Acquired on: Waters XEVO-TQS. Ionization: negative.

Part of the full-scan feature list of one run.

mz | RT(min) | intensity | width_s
338.981 | 11.59 | 4.0e6 | 195
198.973 | 11.59 | 3.5e6 | 21
283.926 | 11.59 | 3.4e6 | 69
284.502 | 11.59 | 2.7e6 | 61
399.219 | 11.59 | 2.5e6 | 32
311.390 | 11.64 | 3.8e6 | 113
339.365 | 11.64 | 2.7e6 | 45
221.060 | 11.64 | 2.7e6 | 26
115.040 | 11.64 | 2.5e6 | 34
94.808 | 11.68 | 1.3e7 | 90
196.860 | 11.68 | 6.0e6 | 129
325.089 | 11.68 | 4.8e6 | 216
269.138 | 11.68 | 2.9e6 | 29
324.641 | 11.73 | 3.5e6 | 108
284.374 | 11.73 | 3.1e6 | 84
324.769 | 11.77 | 5.1e6 | 82
220.932 | 11.77 | 3.8e6 | 47
297.050 | 11.77 | 2.8e6 | 37
452.286 | 11.77 | 2.6e6 | 45
293.337 | 11.77 | 2.4e6 | 82
76.945 | 11.81 | 7.9e6 | 95
292.633 | 11.81 | 3.7e6 | 121
292.953 | 11.81 | 3.3e6 | 61
292.825 | 11.81 | 3.2e6 | 74
297.114 | 11.81 | 2.8e6 | 34
452.478 | 11.81 | 2.5e6 | 32
95.000 | 11.86 | 1.4e7 | 119
196.732 | 11.86 | 5.1e6 | 140
421.368 | 11.86 | 4.1e6 | 121
339.173 | 11.86 | 3.9e6 | 195
220.740 | 11.86 | 3.6e6 | 18
196.476 | 11.86 | 3.3e6 | 55
179.703 | 11.86 | 2.8e6 | 119
296.986 | 11.86 | 2.6e6 | 45
498.503 | 11.86 | 2.5e6 | 58
296.730 | 11.86 | 2.4e6 | 29
306.780 | 11.86 | 2.4e6 | 16
269.074 | 11.86 | 2.4e6 | 24
94.872 | 11.90 | 1.3e7 | 113
94.744 | 11.90 | 1.2e7 | 121
118.689 | 11.90 | 6.3e6 | 74
118.817 | 11.90 | 5.9e6 | 97
118.881 | 11.90 | 5.7e6 | 148
420.919 | 11.90 | 5.1e6 | 87
311.070 | 11.90 | 4.5e6 | 100
324.577 | 11.90 | 3.0e6 | 108
339.429 | 11.90 | 2.9e6 | 79
116.897 | 11.90 | 2.5e6 | 92
94.488 | 11.95 | 7.3e6 | 113
119.073 | 11.95 | 6.5e6 | 111
118.561 | 11.95 | 4.7e6 | 55
173.300 | 11.95 | 4.5e6 | 69
421.304 | 11.95 | 4.2e6 | 166
325.345 | 11.95 | 4.2e6 | 148
94.424 | 11.95 | 3.8e6 | 108
172.660 | 11.99 | 1.1e7 | 119
156.911 | 11.99 | 8.3e6 | 142
77.137 | 11.99 | 7.8e6 | 95
76.753 | 11.99 | 7.6e6 | 111
172.468 | 11.99 | 6.8e6 | 111
77.265 | 11.99 | 5.0e6 | 116
118.625 | 11.99 | 4.9e6 | 50
311.133 | 11.99 | 4.1e6 | 116
421.111 | 11.99 | 4.0e6 | 211
264.593 | 11.99 | 3.4e6 | 111
173.364 | 11.99 | 2.7e6 | 47
268.946 | 11.99 | 2.5e6 | 21
264.977 | 12.03 | 4.6e6 | 40
311.326 | 12.03 | 4.2e6 | 132
264.849 | 12.03 | 4.1e6 | 153
136.104 | 12.03 | 3.6e6 | 84
284.438 | 12.03 | 3.3e6 | 177
116.833 | 12.03 | 3.1e6 | 87
58.442 | 12.03 | 2.6e6 | 55
297.242 | 12.03 | 2.5e6 | 42
227.078 | 12.03 | 2.4e6 | 26
421.176 | 12.08 | 4.9e6 | 26
136.168 | 12.08 | 4.5e6 | 124
293.017 | 12.08 | 3.3e6 | 82
240.906 | 12.08 | 3.1e6 | 26
94.616 | 12.12 | 9.9e6 | 121
94.552 | 12.12 | 9.5e6 | 111
77.009 | 12.12 | 9.2e6 | 119
77.201 | 12.12 | 7.9e6 | 79
156.655 | 12.12 | 5.7e6 | 137
338.725 | 12.12 | 3.9e6 | 71
264.657 | 12.12 | 3.7e6 | 142
284.246 | 12.12 | 3.7e6 | 90
269.138 | 12.12 | 3.6e6 | 34
156.463 | 12.12 | 2.8e6 | 145
398.835 | 12.12 | 2.6e6 | 26
177.014 | 12.12 | 2.6e6 | 18
172.788 | 12.17 | 1.0e7 | 113
76.689 | 12.17 | 8.2e6 | 92
95.320 | 12.17 | 5.2e6 | 105
324.961 | 12.17 | 4.8e6 | 126
135.847 | 12.17 | 4.4e6 | 79
420.727 | 12.17 | 3.9e6 | 82
119.329 | 12.17 | 3.9e6 | 111
310.877 | 12.17 | 3.9e6 | 148
293.145 | 12.17 | 3.4e6 | 29
136.232 | 12.17 | 2.8e6 | 103
399.155 | 12.17 | 2.6e6 | 58
452.350 | 12.17 | 2.5e6 | 26
95.128 | 12.21 | 1.1e7 | 111
155.054 | 12.21 | 7.9e6 | 105
154.990 | 12.21 | 7.8e6 | 90
172.532 | 12.21 | 7.5e6 | 150
156.975 | 12.21 | 6.6e6 | 124
135.719 | 12.21 | 4.1e6 | 79
76.433 | 12.21 | 3.7e6 | 84
179.959 | 12.21 | 3.5e6 | 50
293.273 | 12.21 | 3.5e6 | 100
293.209 | 12.21 | 3.2e6 | 119
297.178 | 12.21 | 3.0e6 | 53
199.101 | 12.21 | 3.0e6 | 84
233.160 | 12.21 | 2.9e6 | 45
156.719 | 12.25 | 5.7e6 | 121
197.116 | 12.25 | 5.4e6 | 140
154.478 | 12.25 | 5.2e6 | 100
325.409 | 12.25 | 4.2e6 | 134
118.497 | 12.25 | 3.0e6 | 47
265.041 | 12.30 | 5.0e6 | 47
292.953 | 12.30 | 4.4e6 | 63
135.655 | 12.30 | 4.0e6 | 113
135.911 | 12.30 | 3.8e6 | 137
296.794 | 12.30 | 3.0e6 | 58
311.454 | 12.30 | 2.7e6 | 55
180.215 | 12.30 | 2.5e6 | 47
76.817 | 12.34 | 9.8e6 | 92
173.108 | 12.34 | 8.9e6 | 116
173.172 | 12.34 | 8.0e6 | 134
197.052 | 12.34 | 6.3e6 | 76
196.988 | 12.34 | 6.1e6 | 124
310.813 | 12.34 | 5.0e6 | 47
135.783 | 12.34 | 4.5e6 | 103
135.591 | 12.34 | 3.6e6 | 119
339.045 | 12.34 | 3.4e6 | 153
338.789 | 12.34 | 3.3e6 | 113
498.695 | 12.34 | 3.3e6 | 37
141.289 | 12.34 | 2.9e6 | 32
338.661 | 12.34 | 2.7e6 | 53
232.647 | 12.34 | 2.5e6 | 24
324.705 | 12.38 | 5.0e6 | 87
310.621 | 12.38 | 3.6e6 | 97
353.000 | 12.38 | 3.4e6 | 29
479.555 | 12.38 | 3.3e6 | 137
220.804 | 12.38 | 3.2e6 | 58
176.694 | 12.38 | 2.7e6 | 24
204.671 | 12.38 | 2.6e6 | 18
154.926 | 12.43 | 7.1e6 | 148
154.670 | 12.43 | 6.1e6 | 116
421.240 | 12.43 | 4.7e6 | 90
311.262 | 12.43 | 4.3e6 | 145
284.310 | 12.43 | 3.7e6 | 47
284.054 | 12.43 | 3.7e6 | 171
278.997 | 12.43 | 3.7e6 | 34
421.432 | 12.43 | 3.0e6 | 32
155.310 | 12.43 | 2.9e6 | 71
199.165 | 12.43 | 2.7e6 | 18
199.037 | 12.43 | 2.5e6 | 34
498.503 | 12.43 | 2.4e6 | 40
176.758 | 12.43 | 2.4e6 | 42
204.927 | 12.43 | 2.4e6 | 47
154.734 | 12.47 | 7.5e6 | 113
292.889 | 12.47 | 3.6e6 | 182
136.040 | 12.47 | 3.6e6 | 200
284.374 | 12.47 | 3.5e6 | 50
292.825 | 12.47 | 3.1e6 | 95
117.153 | 12.47 | 3.0e6 | 37
204.863 | 12.47 | 2.8e6 | 21
232.711 | 12.47 | 2.6e6 | 47
425.272 | 12.47 | 2.5e6 | 61
172.916 | 12.52 | 1.2e7 | 113
155.118 | 12.52 | 7.3e6 | 113
119.009 | 12.52 | 7.3e6 | 116
420.663 | 12.52 | 3.3e6 | 208
233.096 | 12.52 | 2.7e6 | 29
425.080 | 12.52 | 2.5e6 | 34
172.852 | 12.56 | 8.8e6 | 142
154.862 | 12.56 | 6.6e6 | 103
196.796 | 12.56 | 6.3e6 | 84
119.137 | 12.56 | 5.6e6 | 103
135.975 | 12.56 | 3.7e6 | 103
339.301 | 12.56 | 3.4e6 | 134
282.582 | 12.56 | 3.3e6 | 211
265.425 | 12.56 | 3.1e6 | 137
268.946 | 12.56 | 2.8e6 | 24
184.888 | 12.56 | 2.7e6 | 40
95.064 | 12.60 | 1.2e7 | 129
95.192 | 12.60 | 1.2e7 | 97
94.936 | 12.60 | 1.2e7 | 111
94.680 | 12.60 | 1.0e7 | 116
95.256 | 12.60 | 9.2e6 | 79
156.783 | 12.60 | 6.5e6 | 108
118.945 | 12.60 | 6.4e6 | 97
311.198 | 12.60 | 5.0e6 | 97
310.749 | 12.60 | 3.4e6 | 142
220.996 | 12.60 | 3.2e6 | 71
175.029 | 12.60 | 3.1e6 | 13
451.710 | 12.60 | 2.8e6 | 37
398.963 | 12.60 | 2.8e6 | 16
172.980 | 12.65 | 9.4e6 | 142
157.039 | 12.65 | 7.5e6 | 116
154.798 | 12.65 | 7.3e6 | 124
154.606 | 12.65 | 6.7e6 | 92
119.201 | 12.65 | 6.0e6 | 105
156.527 | 12.65 | 4.7e6 | 97
311.005 | 12.65 | 4.4e6 | 126
221.060 | 12.65 | 3.4e6 | 63
451.582 | 12.65 | 3.2e6 | 13
284.246 | 12.65 | 3.1e6 | 26
176.630 | 12.65 | 3.0e6 | 18
201.086 | 12.65 | 2.9e6 | 34
156.847 | 12.69 | 6.9e6 | 90
156.591 | 12.69 | 5.7e6 | 103
154.542 | 12.69 | 5.3e6 | 100
157.295 | 12.69 | 4.7e6 | 121
310.557 | 12.69 | 4.1e6 | 40
196.540 | 12.69 | 4.0e6 | 137
283.990 | 12.69 | 3.5e6 | 132
265.361 | 12.69 | 3.0e6 | 140
398.707 | 12.69 | 2.6e6 | 18
172.724 | 12.74 | 1.0e7 | 116
155.182 | 12.74 | 5.0e6 | 148
310.685 | 12.74 | 4.6e6 | 92
197.244 | 12.74 | 4.4e6 | 140
155.246 | 12.74 | 4.2e6 | 134
311.454 | 12.74 | 3.6e6 | 18
293.081 | 12.74 | 3.2e6 | 129
451.518 | 12.74 | 3.0e6 | 40
284.566 | 12.74 | 2.9e6 | 21
176.758 | 12.74 | 2.9e6 | 24
196.668 | 12.78 | 5.7e6 | 63
154.414 | 12.78 | 4.5e6 | 113
283.798 | 12.78 | 3.8e6 | 116
198.845 | 12.78 | 3.3e6 | 76
180.151 | 12.78 | 3.2e6 | 105
498.375 | 12.78 | 3.2e6 | 42
253.069 | 12.78 | 3.1e6 | 53
339.365 | 12.78 | 2.8e6 | 69
296.666 | 12.78 | 2.4e6 | 26
325.281 | 12.82 | 5.3e6 | 111
265.233 | 12.82 | 5.0e6 | 132
221.124 | 12.82 | 3.4e6 | 21
232.647 | 12.82 | 3.3e6 | 29
353.064 | 12.82 | 2.7e6 | 24
232.519 | 12.82 | 2.6e6 | 24
264.721 | 12.87 | 4.2e6 | 161
264.785 | 12.87 | 3.7e6 | 171
420.791 | 12.87 | 3.6e6 | 142
424.952 | 12.87 | 3.3e6 | 29
499.015 | 12.87 | 3.3e6 | 45
256.655 | 12.87 | 3.3e6 | 111
296.858 | 12.87 | 3.0e6 | 61
240.842 | 12.91 | 2.7e6 | 32
253.133 | 12.91 | 2.4e6 | 26
117.025 | 12.96 | 3.3e6 | 116
297.114 | 12.96 | 3.2e6 | 79
292.697 | 12.96 | 2.7e6 | 87
196.476 | 12.96 | 2.7e6 | 47
192.827 | 12.96 | 2.5e6 | 74
62.347 | 12.96 | 2.4e6 | 47
196.924 | 13.00 | 6.4e6 | 76
265.297 | 13.00 | 4.0e6 | 142
498.887 | 13.00 | 3.3e6 | 169
325.473 | 13.00 | 3.1e6 | 155
296.922 | 13.00 | 2.5e6 | 71
157.103 | 13.04 | 7.5e6 | 132
283.926 | 13.04 | 3.8e6 | 42
279.061 | 13.04 | 3.4e6 | 37
61.451 | 13.04 | 3.3e6 | 84
352.872 | 13.04 | 2.4e6 | 47
293.017 | 13.09 | 3.9e6 | 63
254.542 | 13.09 | 3.8e6 | 148
270.867 | 13.09 | 3.6e6 | 29
116.576 | 13.09 | 2.7e6 | 18
197.180 | 13.13 | 5.7e6 | 95
398.899 | 13.13 | 3.3e6 | 50
116.833 | 13.13 | 3.2e6 | 87
451.646 | 13.13 | 3.1e6 | 40
314.526 | 13.18 | 2.7e6 | 16
198.781 | 13.18 | 2.6e6 | 21
174.581 | 13.18 | 2.6e6 | 24
180.215 | 13.22 | 3.1e6 | 66
338.725 | 13.26 | 3.8e6 | 58
179.767 | 13.26 | 3.5e6 | 116
352.808 | 13.26 | 3.4e6 | 69
253.005 | 13.26 | 3.1e6 | 32
410.869 | 13.26 | 3.1e6 | 34
339.429 | 13.26 | 2.9e6 | 50
173.236 | 13.31 | 6.9e6 | 113
252.749 | 13.31 | 3.2e6 | 84
296.986 | 13.31 | 3.2e6 | 37
135.719 | 13.31 | 3.0e6 | 24
117.089 | 13.35 | 3.3e6 | 76
479.491 | 13.35 | 3.1e6 | 24
116.961 | 13.35 | 2.8e6 | 24
338.661 | 13.39 | 3.6e6 | 76
200.701 | 13.39 | 2.7e6 | 16
220.740 | 13.39 | 2.4e6 | 13
257.039 | 13.44 | 3.0e6 | 55
293.337 | 13.44 | 2.6e6 | 45
232.647 | 13.48 | 3.0e6 | 29
232.519 | 13.48 | 2.6e6 | 37
292.697 | 13.48 | 2.5e6 | 34
256.526 | 13.53 | 3.4e6 | 150
284.182 | 13.53 | 3.4e6 | 203
284.374 | 13.53 | 2.7e6 | 69
479.555 | 13.53 | 2.5e6 | 87
176.950 | 13.53 | 2.4e6 | 29
284.246 | 13.57 | 3.3e6 | 74
451.518 | 13.57 | 3.1e6 | 82
58.442 | 13.57 | 2.6e6 | 37
220.996 | 13.57 | 2.6e6 | 24
256.847 | 13.61 | 2.9e6 | 50
310.813 | 13.61 | 2.8e6 | 16
265.425 | 13.61 | 2.7e6 | 21
399.091 | 13.61 | 2.5e6 | 42
136.104 | 13.66 | 4.0e6 | 53
421.240 | 13.66 | 3.4e6 | 61
117.153 | 13.70 | 3.2e6 | 34
232.199 | 13.70 | 2.4e6 | 47
135.719 | 13.75 | 3.5e6 | 16
217.859 | 13.79 | 3.2e6 | 13
632.156 | 13.79 | 2.9e6 | 29
324.641 | 13.79 | 2.6e6 | 29
399.155 | 13.79 | 2.4e6 | 55
310.749 | 13.83 | 2.4e6 | 32
477.635 | 13.88 | 3.3e6 | 229
116.769 | 13.88 | 2.9e6 | 84
200.573 | 13.92 | 3.2e6 | 42
292.953 | 13.92 | 3.0e6 | 37
576.468 | 13.92 | 2.4e6 | 32
339.045 | 13.97 | 3.4e6 | 37
293.017 | 13.97 | 2.9e6 | 29
233.160 | 13.97 | 2.8e6 | 55
197.244 | 13.97 | 2.6e6 | 13
451.646 | 13.97 | 2.6e6 | 45
397.042 | 13.97 | 2.5e6 | 18
116.704 | 13.97 | 2.5e6 | 69
116.640 | 14.01 | 3.1e6 | 24
421.368 | 14.01 | 2.9e6 | 40
499.079 | 14.01 | 2.6e6 | 103
284.310 | 14.01 | 2.6e6 | 21
380.847 | 14.05 | 2.9e6 | 16
221.060 | 14.05 | 2.5e6 | 21
217.603 | 14.05 | 2.4e6 | 16
399.283 | 14.10 | 2.8e6 | 26
311.133 | 14.10 | 2.7e6 | 34
117.153 | 14.14 | 3.3e6 | 26
231.623 | 14.14 | 3.2e6 | 63
420.727 | 14.14 | 3.0e6 | 26
216.322 | 14.14 | 2.7e6 | 24
76.881 | 14.14 | 2.6e6 | 26
236.937 | 14.19 | 3.2e6 | 34
116.961 | 14.19 | 3.0e6 | 40
180.215 | 14.19 | 2.7e6 | 34
398.771 | 14.19 | 2.7e6 | 13
479.427 | 14.19 | 2.5e6 | 24
375.085 | 14.19 | 2.5e6 | 53
632.540 | 14.19 | 2.5e6 | 16
283.990 | 14.23 | 2.9e6 | 47
135.783 | 14.23 | 2.4e6 | 24
265.233 | 14.27 | 2.8e6 | 61
241.098 | 14.27 | 2.7e6 | 45
398.835 | 14.27 | 2.6e6 | 61
256.718 | 14.27 | 2.4e6 | 18
283.926 | 14.36 | 3.4e6 | 37
119.201 | 14.36 | 3.0e6 | 29
256.783 | 14.36 | 2.5e6 | 121
118.689 | 14.36 | 2.4e6 | 24
253.069 | 14.40 | 2.8e6 | 50
221.124 | 14.40 | 2.6e6 | 32
293.017 | 14.49 | 3.2e6 | 24
219.843 | 14.49 | 2.5e6 | 18
374.381 | 14.54 | 2.4e6 | 32
352.808 | 14.58 | 3.8e6 | 58
284.054 | 14.62 | 3.2e6 | 18
498.311 | 14.71 | 3.4e6 | 66
